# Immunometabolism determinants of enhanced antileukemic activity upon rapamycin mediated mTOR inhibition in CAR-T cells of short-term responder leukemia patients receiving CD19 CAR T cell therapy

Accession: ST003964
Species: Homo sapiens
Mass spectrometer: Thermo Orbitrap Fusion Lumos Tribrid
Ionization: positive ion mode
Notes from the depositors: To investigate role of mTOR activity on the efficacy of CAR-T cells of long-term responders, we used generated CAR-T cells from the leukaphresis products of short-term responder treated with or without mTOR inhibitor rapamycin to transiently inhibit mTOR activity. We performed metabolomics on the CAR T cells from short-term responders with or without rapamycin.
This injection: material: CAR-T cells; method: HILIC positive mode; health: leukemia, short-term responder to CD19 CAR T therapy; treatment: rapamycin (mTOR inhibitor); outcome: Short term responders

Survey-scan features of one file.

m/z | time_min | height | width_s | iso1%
273.804 | 10.50 | 4.3e5 | 3 | -
543.982 | 10.51 | 1.5e6 | 3 | -
75.447 | 10.51 | 7.4e5 | 5 | -
104.987 | 10.52 | 1.0e6 | 7 | -
721.002 | 10.54 | 1.0e6 | 3 | -
662.004 | 10.55 | 1.6e6 | 2 | -
744.006 | 10.55 | 8.2e5 | 2 | -
366.975 | 10.55 | 7.9e5 | 3 | -
284.972 | 10.56 | 1.3e6 | 9 | -
253.985 | 10.56 | 6.6e5 | 3 | -
426.988 | 10.56 | 3.6e5 | 10 | -
508.991 | 10.56 | 3.4e5 | 4 | -
562.991 | 10.57 | 1.1e6 | 3 | -
644.994 | 10.57 | 6.2e5 | 3 | -
268.096 | 10.57 | 4.0e5 | 4 | -
627.985 | 10.57 | 3.5e5 | 3 | -
357.953 | 10.57 | 2.2e5 | 5 | -
295.001 | 10.58 | 1.6e6 | 3 | -
463.979 | 10.58 | 1.4e6 | 3 | -
118.123 | 10.58 | 1.1e6 | 3 | -
441.997 | 10.58 | 1.0e6 | 3 | -
420.015 | 10.58 | 9.9e5 | 3 | -
251.037 | 10.58 | 9.7e5 | 3 | -
398.033 | 10.58 | 7.2e5 | 2 | -
143.049 | 10.58 | 6.5e5 | 3 | -
545.982 | 10.58 | 5.7e5 | 3 | -
202.969 | 10.58 | 5.1e5 | 8 | -
108.011 | 10.58 | 4.0e5 | 3 | -
127.021 | 10.58 | 3.3e5 | 3 | -
610.975 | 10.58 | 3.0e5 | 2 | -
291.982 | 10.58 | 2.9e5 | 5 | -
400.981 | 10.58 | 2.5e5 | 2 | -
273.018 | 10.58 | 2.3e5 | 2 | -
359.124 | 10.58 | 2.1e5 | 2 | -
209.978 | 10.58 | 1.9e5 | 4 | -
329.157 | 10.58 | 1.6e5 | 3 | -
211.012 | 10.58 | 1.5e5 | 2 | -
362.957 | 10.59 | 1.7e5 | 8 | -
465.975 | 10.59 | 1.3e5 | 3 | -
327.975 | 10.59 | 1.3e5 | 3 | -
356.975 | 10.59 | 1.3e5 | 2 | -
216.100 | 10.59 | 1.2e5 | 3 | -
102.128 | 10.60 | 6.6e5 | 8 | -
95.060 | 10.60 | 2.7e5 | 6 | -
444.985 | 10.60 | 1.8e5 | 4 | -
74.096 | 10.61 | 9.0e5 | 5 | -
280.979 | 10.61 | 3.2e5 | 4 | -
362.982 | 10.61 | 2.6e5 | 4 | -
217.105 | 10.61 | 8.3e5 | 24 | -
333.973 | 10.61 | 1.3e5 | 7 | -
297.989 | 10.63 | 9.6e5 | 6 | 8
147.998 | 10.63 | 2.8e5 | 6 | -
461.994 | 10.63 | 2.4e5 | 5 | -
133.982 | 10.64 | 1.4e6 | 5 | -
126.136 | 10.64 | 1.3e6 | 12 | -
80.131 | 10.64 | 7.1e5 | 10 | -
140.105 | 10.64 | 2.9e5 | 11 | -
312.004 | 10.64 | 1.8e5 | 5 | -
329.006 | 10.64 | 1.5e5 | 7 | -
230.001 | 10.64 | 1.4e5 | 5 | -
543.998 | 10.64 | 1.4e5 | 4 | -
326.020 | 10.64 | 1.3e5 | 3 | -
128.953 | 10.65 | 9.7e5 | 6 | -
262.982 | 10.65 | 9.3e5 | 8 | -
344.984 | 10.65 | 8.2e5 | 10 | 10
226.988 | 10.65 | 6.0e5 | 10 | -
86.096 | 10.65 | 2.5e5 | 6 | -
271.973 | 10.65 | 2.3e5 | 6 | -
261.131 | 10.65 | 1.9e5 | 22 | -
192.024 | 10.65 | 1.8e5 | 4 | -
164.930 | 10.65 | 1.5e5 | 6 | -
247.004 | 10.65 | 1.4e5 | 6 | -
148.060 | 10.65 | 1.3e5 | 3 | -
162.014 | 10.66 | 3.3e5 | 4 | -
244.017 | 10.66 | 1.6e5 | 3 | -
167.090 | 10.66 | 1.5e5 | 73 | -
130.050 | 10.66 | 1.2e5 | 8 | -
74.096 | 10.67 | 1.1e6 | 6 | -
181.034 | 10.67 | 7.4e5 | 6 | -
106.086 | 10.67 | 3.9e5 | 8 | -
180.979 | 10.67 | 3.5e5 | 9 | -
256.017 | 10.68 | 1.0e6 | 3 | -
338.020 | 10.68 | 8.4e5 | 2 | 8
86.096 | 10.68 | 2.7e5 | 2 | -
420.023 | 10.68 | 2.6e5 | 3 | -
195.996 | 10.68 | 1.9e5 | 2 | -
353.011 | 10.69 | 6.1e5 | 2 | -
81.045 | 10.69 | 5.3e5 | 7 | -
299.998 | 10.69 | 3.0e5 | 3 | -
228.998 | 10.69 | 1.7e5 | 2 | -
285.007 | 10.69 | 1.5e5 | 3 | -
340.029 | 10.70 | 8.3e5 | 3 | 12
125.107 | 10.70 | 6.6e5 | 11 | -
325.038 | 10.70 | 6.2e5 | 3 | 11
249.026 | 10.70 | 3.6e5 | 11 | -
278.016 | 10.70 | 2.4e5 | 6 | -
491.054 | 10.70 | 2.0e5 | 3 | -
466.013 | 10.70 | 1.4e5 | 3 | -
318.047 | 10.71 | 1.5e6 | 4 | 10
336.001 | 10.71 | 3.3e5 | 6 | -
506.044 | 10.71 | 3.0e5 | 4 | 15
314.020 | 10.71 | 2.1e5 | 6 | -
139.123 | 10.71 | 1.9e5 | 21 | -
484.063 | 10.71 | 1.5e5 | 4 | -
303.056 | 10.71 | 1.3e5 | 4 | -
178.123 | 10.71 | 1.2e5 | 20 | -
480.034 | 10.71 | 1.2e5 | 6 | -
83.060 | 10.72 | 1.4e6 | 20 | -
118.086 | 10.72 | 4.0e5 | 8 | -
628.096 | 10.72 | 1.5e5 | 4 | -
74.096 | 10.73 | 1.4e6 | 11 | -
106.086 | 10.73 | 9.2e5 | 7 | -
102.128 | 10.73 | 6.8e5 | 8 | -
182.997 | 10.73 | 3.3e5 | 5 | -
122.081 | 10.73 | 3.2e5 | 5 | -
325.212 | 10.73 | 1.6e5 | 4 | -
158.154 | 10.73 | 1.3e5 | 17 | -
138.091 | 10.73 | 1.2e5 | 17 | -
125.107 | 10.74 | 7.3e5 | 7 | 9
166.017 | 10.74 | 4.2e5 | 5 | -
310.050 | 10.74 | 3.3e5 | 6 | -
687.051 | 10.74 | 3.1e5 | 6 | 21
305.040 | 10.74 | 2.6e5 | 5 | -
173.128 | 10.74 | 2.5e5 | 5 | -
359.124 | 10.74 | 1.8e5 | 5 | -
449.073 | 10.74 | 1.7e5 | 5 | -
498.048 | 10.74 | 1.4e5 | 5 | -
665.069 | 10.75 | 4.1e5 | 5 | 18
118.086 | 10.75 | 3.9e5 | 14 | 8
332.032 | 10.75 | 3.4e5 | 6 | -
202.032 | 10.75 | 2.3e5 | 6 | -
370.994 | 10.75 | 2.2e5 | 8 | -
327.031 | 10.75 | 2.0e5 | 5 | -
145.986 | 10.75 | 1.6e5 | 21 | -
162.998 | 10.75 | 1.4e5 | 5 | -
288.930 | 10.75 | 1.4e5 | 7 | -
477.072 | 10.76 | 9.6e5 | 6 | 14
124.087 | 10.76 | 4.9e5 | 10 | -
349.012 | 10.76 | 3.3e5 | 6 | -
621.105 | 10.76 | 1.7e5 | 5 | 22
243.009 | 10.76 | 1.6e5 | 7 | -
204.979 | 10.76 | 1.6e5 | 11 | -
328.923 | 10.76 | 1.5e5 | 11 | -
329.014 | 10.76 | 1.2e5 | 5 | -
241.085 | 10.77 | 8.6e5 | 4 | 8
263.067 | 10.77 | 4.6e5 | 4 | -
285.049 | 10.77 | 3.0e5 | 4 | -
190.008 | 10.77 | 2.4e5 | 11 | -
451.065 | 10.77 | 1.6e5 | 4 | -
252.001 | 10.78 | 2.3e5 | 11 | -
439.998 | 10.78 | 1.7e5 | 7 | -
308.964 | 10.78 | 1.2e5 | 11 | -
353.011 | 10.79 | 5.8e5 | 5 | 38
273.983 | 10.79 | 3.7e5 | 11 | -
437.023 | 10.79 | 2.4e5 | 5 | -
286.982 | 10.79 | 1.3e5 | 11 | -
81.045 | 10.80 | 5.1e5 | 4 | -
162.009 | 10.80 | 2.8e5 | 6 | -
435.014 | 10.80 | 2.2e5 | 5 | 21
202.969 | 10.80 | 1.8e5 | 6 | -
351.001 | 10.81 | 1.5e6 | 4 | 10
433.005 | 10.81 | 6.2e5 | 4 | 13
344.985 | 10.81 | 4.6e5 | 4 | -
128.954 | 10.81 | 4.5e5 | 4 | -
170.100 | 10.81 | 2.9e5 | 5 | -
228.997 | 10.81 | 2.8e5 | 4 | 14
95.060 | 10.81 | 2.6e5 | 28 | -
284.972 | 10.81 | 2.4e5 | 5 | -
226.988 | 10.81 | 2.3e5 | 4 | -
515.007 | 10.81 | 2.0e5 | 2 | -
292.960 | 10.81 | 1.7e5 | 3 | -
244.954 | 10.81 | 1.7e5 | 3 | -
426.988 | 10.81 | 1.5e5 | 4 | -
302.940 | 10.81 | 1.4e5 | 2 | -
246.964 | 10.81 | 1.4e5 | 5 | -
164.930 | 10.81 | 1.3e5 | 6 | -
311.001 | 10.81 | 1.2e5 | 4 | -
164.007 | 10.81 | 1.2e5 | 6 | -
262.982 | 10.82 | 6.9e5 | 5 | 6
102.128 | 10.82 | 6.0e5 | 2 | -
280.954 | 10.82 | 1.9e5 | 4 | -
254.983 | 10.82 | 1.8e5 | 5 | -
107.967 | 10.82 | 1.5e5 | 9 | -
142.948 | 10.82 | 1.4e5 | 17 | -
118.972 | 10.82 | 1.3e5 | 5 | -
165.051 | 10.83 | 2.0e5 | 22 | -
499.054 | 10.84 | 1.0e6 | 2 | -
521.036 | 10.84 | 9.3e5 | 2 | -
477.072 | 10.84 | 4.0e5 | 2 | 32
194.118 | 10.85 | 1.6e6 | 13 | -
80.131 | 10.85 | 3.9e5 | 4 | -
332.032 | 10.85 | 1.8e5 | 3 | -
529.080 | 10.86 | 6.9e5 | 3 | -
102.128 | 10.86 | 6.1e5 | 12 | -
551.062 | 10.86 | 4.8e5 | 2 | -
507.098 | 10.86 | 4.4e5 | 3 | -
319.101 | 10.86 | 3.3e5 | 3 | -
340.079 | 10.86 | 1.8e5 | 3 | -
362.061 | 10.86 | 1.6e5 | 3 | -
721.506 | 10.86 | 1.5e5 | 14 | -
559.106 | 10.87 | 5.6e5 | 3 | -
581.088 | 10.87 | 4.2e5 | 3 | -
537.125 | 10.87 | 3.7e5 | 3 | -
515.143 | 10.87 | 2.6e5 | 3 | -
122.081 | 10.87 | 2.0e5 | 6 | -
74.096 | 10.88 | 1.1e6 | 10 | -
125.107 | 10.88 | 6.6e5 | 9 | -
81.045 | 10.88 | 5.0e5 | 10 | -
130.159 | 10.88 | 4.0e5 | 30 | -
162.998 | 10.88 | 1.5e5 | 5 | -
329.157 | 10.88 | 1.3e5 | 4 | -
196.046 | 10.88 | 1.4e6 | 4 | -
348.124 | 10.88 | 1.1e6 | 4 | -
545.169 | 10.88 | 9.6e5 | 4 | -
268.096 | 10.88 | 9.6e5 | 8 | 11
589.133 | 10.88 | 9.0e5 | 4 | -
370.106 | 10.88 | 7.9e5 | 4 | -
567.151 | 10.88 | 7.6e5 | 4 | -
290.078 | 10.88 | 6.3e5 | 6 | 12
175.067 | 10.88 | 6.2e5 | 4 | -
611.115 | 10.88 | 5.5e5 | 3 | -
213.023 | 10.88 | 5.2e5 | 4 | -
523.187 | 10.88 | 4.7e5 | 4 | -
343.110 | 10.88 | 4.3e5 | 4 | -
392.088 | 10.88 | 3.7e5 | 4 | -
365.092 | 10.88 | 3.2e5 | 4 | -
218.028 | 10.88 | 2.6e5 | 5 | -
282.027 | 10.88 | 2.5e5 | 4 | -
414.070 | 10.88 | 2.5e5 | 4 | -
224.070 | 10.88 | 2.2e5 | 8 | -
351.131 | 10.88 | 2.1e5 | 3 | -
366.008 | 10.88 | 1.8e5 | 4 | -
539.152 | 10.88 | 1.7e5 | 4 | -
517.170 | 10.88 | 1.7e5 | 4 | -
279.052 | 10.88 | 1.7e5 | 4 | -
429.068 | 10.88 | 1.6e5 | 3 | -
246.052 | 10.88 | 1.4e5 | 6 | -
588.129 | 10.88 | 1.3e5 | 2 | -
544.166 | 10.88 | 1.2e5 | 2 | -
785.174 | 10.88 | 1.2e5 | 2 | -
126.136 | 10.89 | 7.1e5 | 21 | -
232.059 | 10.89 | 2.1e5 | 5 | -
387.074 | 10.89 | 1.5e5 | 4 | -
251.970 | 10.89 | 1.5e5 | 4 | -
235.005 | 10.89 | 1.4e5 | 4 | -
317.008 | 10.89 | 1.4e5 | 5 | -
409.065 | 10.89 | 1.2e5 | 3 | -
301.034 | 10.90 | 4.9e5 | 5 | -
449.086 | 10.90 | 1.4e5 | 3 | -
273.035 | 10.90 | 1.2e5 | 5 | -
479.112 | 10.91 | 1.2e6 | 2 | -
359.124 | 10.91 | 2.5e5 | 5 | -
663.453 | 10.91 | 1.6e5 | 21 | -
543.150 | 10.92 | 1.4e6 | 2 | -
299.044 | 10.92 | 2.5e5 | 2 | -
265.177 | 10.92 | 1.9e5 | 96 | -
759.267 | 10.93 | 1.3e6 | 6 | 27
261.075 | 10.93 | 1.0e6 | 5 | -
781.249 | 10.93 | 6.1e5 | 2 | -
148.043 | 10.93 | 2.8e5 | 6 | -
202.217 | 10.93 | 2.7e5 | 110 | -
118.123 | 10.94 | 1.2e6 | 4 | -
259.073 | 10.94 | 8.5e5 | 5 | -
115.087 | 10.94 | 2.3e5 | 5 | -
715.303 | 10.95 | 1.5e6 | 4 | 29
618.236 | 10.95 | 5.9e5 | 4 | 54
302.115 | 10.95 | 5.3e5 | 5 | -
473.171 | 10.95 | 5.2e5 | 5 | -
298.155 | 10.95 | 4.7e5 | 5 | -
737.786 | 10.95 | 3.5e5 | 4 | -
195.080 | 10.95 | 3.5e5 | 4 | -
629.227 | 10.95 | 2.9e5 | 5 | -
497.171 | 10.95 | 2.8e5 | 5 | -
242.099 | 10.95 | 2.3e5 | 4 | -
238.598 | 10.95 | 2.2e5 | 2 | -
279.099 | 10.95 | 2.1e5 | 5 | -
515.158 | 10.96 | 6.0e5 | 4 | -
221.095 | 10.96 | 5.8e5 | 4 | -
129.102 | 10.96 | 5.4e5 | 5 | -
104.071 | 10.96 | 4.3e5 | 6 | -
152.037 | 10.96 | 4.0e5 | 4 | -
475.189 | 10.96 | 3.4e5 | 2 | -
241.087 | 10.96 | 3.0e5 | 5 | -
235.182 | 10.96 | 2.6e5 | 4 | -
88.076 | 10.96 | 2.4e5 | 12 | -
157.134 | 10.96 | 2.3e5 | 5 | -
342.169 | 10.96 | 2.3e5 | 4 | -
121.966 | 10.96 | 2.0e5 | 7 | -
318.079 | 10.96 | 1.9e5 | 7 | -
99.091 | 10.96 | 1.8e5 | 5 | -
235.073 | 10.97 | 6.1e5 | 9 | -
269.080 | 10.97 | 3.0e5 | 5 | -
533.124 | 10.97 | 2.9e5 | 4 | -
344.185 | 10.97 | 2.3e5 | 4 | -
119.126 | 10.97 | 1.6e5 | 40 | -
319.141 | 10.98 | 3.8e5 | 4 | -
761.265 | 10.98 | 2.8e5 | 5 | -
711.270 | 10.98 | 2.7e5 | 4 | -
451.189 | 10.98 | 2.7e5 | 5 | -
348.044 | 10.98 | 2.2e5 | 5 | -
243.130 | 10.98 | 2.1e5 | 3 | -
106.086 | 11.00 | 6.2e5 | 25 | -
92.037 | 11.00 | 2.1e5 | 56 | -
359.056 | 11.00 | 1.7e5 | 4 | -
543.150 | 11.01 | 1.2e6 | 3 | 19
523.165 | 11.01 | 1.9e5 | 3 | -
803.231 | 11.01 | 1.7e5 | 2 | -
365.073 | 11.02 | 1.2e6 | 5 | 11
447.076 | 11.02 | 4.2e5 | 5 | 17
457.130 | 11.02 | 2.4e5 | 5 | -
261.131 | 11.02 | 1.7e5 | 55 | -
128.953 | 11.03 | 3.1e5 | 2 | -
257.055 | 11.03 | 2.1e5 | 13 | -
479.112 | 11.03 | 1.9e5 | 4 | -
323.063 | 11.03 | 1.9e5 | 6 | -
368.047 | 11.04 | 2.3e5 | 4 | -
341.028 | 11.04 | 1.7e5 | 6 | -
140.105 | 11.04 | 1.7e5 | 18 | -
663.453 | 11.04 | 1.6e5 | 50 | -
433.004 | 11.04 | 1.4e5 | 9 | -
83.060 | 11.05 | 1.4e6 | 40 | -
252.101 | 11.05 | 1.2e6 | 6 | 9
274.083 | 11.05 | 5.2e5 | 5 | 9
219.031 | 11.05 | 4.8e5 | 11 | -
124.087 | 11.05 | 4.5e5 | 8 | -
167.023 | 11.05 | 2.4e5 | 12 | -
102.128 | 11.06 | 6.3e5 | 5 | -
344.984 | 11.06 | 4.0e5 | 19 | -
351.001 | 11.06 | 3.9e5 | 11 | -
296.065 | 11.06 | 2.4e5 | 5 | -
301.034 | 11.06 | 1.9e5 | 8 | -
197.059 | 11.07 | 2.1e5 | 5 | -
81.045 | 11.09 | 5.4e5 | 41 | -
80.131 | 11.09 | 2.8e5 | 4 | -
164.007 | 11.09 | 1.4e5 | 38 | -
184.980 | 11.09 | 1.2e5 | 18 | -
189.005 | 11.10 | 2.0e5 | 12 | -
113.107 | 11.10 | 1.8e5 | 12 | -
226.988 | 11.11 | 2.0e5 | 18 | -
124.087 | 11.12 | 4.5e5 | 2 | -
208.075 | 11.14 | 2.9e5 | 4 | -
230.057 | 11.14 | 1.6e5 | 4 | -
128.954 | 11.15 | 4.9e5 | 13 | -
130.159 | 11.15 | 3.7e5 | 7 | -
162.998 | 11.15 | 1.3e5 | 19 | -
118.123 | 11.16 | 1.6e6 | 41 | -
262.982 | 11.16 | 6.7e5 | 38 | -
264.097 | 11.16 | 4.7e5 | 5 | 10
324.921 | 11.16 | 1.3e5 | 31 | -
267.009 | 11.17 | 1.6e5 | 32 | -
162.009 | 11.18 | 3.3e5 | 44 | -
95.060 | 11.18 | 2.5e5 | 21 | -
242.973 | 11.18 | 2.0e5 | 32 | -
124.087 | 11.19 | 4.8e5 | 5 | -
302.940 | 11.19 | 3.0e5 | 32 | -
126.136 | 11.22 | 4.0e5 | 7 | -
130.159 | 11.22 | 3.6e5 | 5 | -
102.128 | 11.23 | 6.5e5 | 7 | -
80.948 | 11.23 | 1.7e5 | 45 | -
198.996 | 11.23 | 1.4e5 | 7 | -
87.092 | 11.24 | 2.1e5 | 2 | -
107.967 | 11.25 | 1.9e5 | 17 | -
184.095 | 11.28 | 3.6e5 | 5 | -
222.091 | 11.28 | 1.3e5 | 5 | -
226.211 | 11.28 | 1.3e5 | 41 | -
134.019 | 11.30 | 2.3e5 | 6 | -
87.092 | 11.31 | 1.1e6 | 7 | 6
154.059 | 11.32 | 8.7e5 | 2 | 6
90.055 | 11.32 | 2.3e5 | 4 | -
80.131 | 11.32 | 2.3e5 | 30 | -
130.159 | 11.33 | 3.7e5 | 10 | -
176.041 | 11.34 | 8.6e5 | 4 | 3
136.048 | 11.34 | 4.6e5 | 4 | -
126.136 | 11.34 | 3.9e5 | 8 | -
258.044 | 11.34 | 1.7e5 | 4 | -
146.092 | 11.35 | 5.1e5 | 5 | 7
225.208 | 11.37 | 9.2e5 | 46 | -
264.097 | 11.37 | 7.5e5 | 4 | 8
132.066 | 11.37 | 3.9e5 | 12 | 7
114.103 | 11.37 | 1.5e5 | 8 | -
124.087 | 11.41 | 5.3e5 | 5 | -
128.954 | 11.42 | 4.1e5 | 9 | -
125.107 | 11.43 | 6.2e5 | 4 | -
106.086 | 11.43 | 5.8e5 | 4 | -
169.064 | 11.43 | 1.9e5 | 5 | -
191.046 | 11.43 | 1.3e5 | 5 | -
239.044 | 11.44 | 1.1e6 | 4 | 7
102.128 | 11.45 | 6.7e5 | 21 | -
321.047 | 11.45 | 1.3e5 | 4 | -
139.123 | 11.46 | 2.4e5 | 113 | 11
126.136 | 11.47 | 3.5e5 | 4 | -
130.159 | 11.48 | 3.9e5 | 3 | -
128.953 | 11.48 | 3.4e5 | 3 | -
107.967 | 11.50 | 1.7e5 | 14 | -
146.980 | 11.51 | 1.3e6 | 50 | -
125.107 | 11.51 | 6.4e5 | 3 | -
74.096 | 11.52 | 1.5e6 | 40 | -
124.087 | 11.52 | 5.3e5 | 10 | -
162.907 | 11.52 | 1.7e5 | 45 | -
130.159 | 11.53 | 3.7e5 | 6 | -
